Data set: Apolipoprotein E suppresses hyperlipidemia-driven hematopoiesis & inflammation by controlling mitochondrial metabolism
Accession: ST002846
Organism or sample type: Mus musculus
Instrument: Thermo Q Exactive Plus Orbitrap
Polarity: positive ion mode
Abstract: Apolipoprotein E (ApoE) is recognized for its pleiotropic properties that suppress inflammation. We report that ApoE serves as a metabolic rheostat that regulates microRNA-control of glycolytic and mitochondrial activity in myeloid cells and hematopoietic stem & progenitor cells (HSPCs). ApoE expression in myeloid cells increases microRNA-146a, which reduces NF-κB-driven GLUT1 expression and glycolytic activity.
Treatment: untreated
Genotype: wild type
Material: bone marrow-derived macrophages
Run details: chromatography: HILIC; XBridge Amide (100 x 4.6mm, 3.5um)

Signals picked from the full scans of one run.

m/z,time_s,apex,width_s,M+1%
249.0718,819,1.5e6,12,8
293.0355,819,8.3e4,12,-
271.0537,821,2.0e5,12,-
291.1297,821,1.2e5,12,-
422.0357,823,3.3e5,19,-
309.1654,823,2.1e5,33,-
426.9910,823,1.3e5,15,-
405.0089,823,6.5e4,19,-
438.2080,823,5.1e4,24,-
532.1872,826,1.2e5,12,-
369.0560,828,7.6e4,17,-
124.9998,828,7.0e4,17,-
306.0930,828,5.9e4,10,-
283.0189,828,4.9e4,10,-
184.0647,830,3.2e5,17,-
347.0740,830,2.2e5,15,-
184.0801,830,2.2e5,12,-
185.0707,830,1.2e5,17,-
357.1224,830,1.0e5,19,-
310.0399,830,9.6e4,14,-
323.1806,830,7.7e4,14,-
184.0598,830,5.8e4,14,-
285.9956,830,5.7e4,12,-
228.0371,831,4.4e5,15,-
367.1390,831,3.9e5,10,14
325.0922,831,3.3e5,17,-
288.0582,831,2.9e5,15,-
612.1263,831,2.0e5,9,24
244.0113,831,2.0e5,15,-
264.0138,831,1.7e5,20,-
389.1211,831,1.6e5,10,-
305.1569,831,1.4e5,205,-
304.0320,831,1.2e5,17,-
173.0784,831,8.0e4,126,-
262.0505,831,6.9e4,17,-
266.0108,831,5.2e4,19,-
184.0666,833,2.8e5,17,-
261.1309,833,2.1e5,217,-
184.0623,833,1.6e5,15,-
284.0323,833,1.1e5,15,-
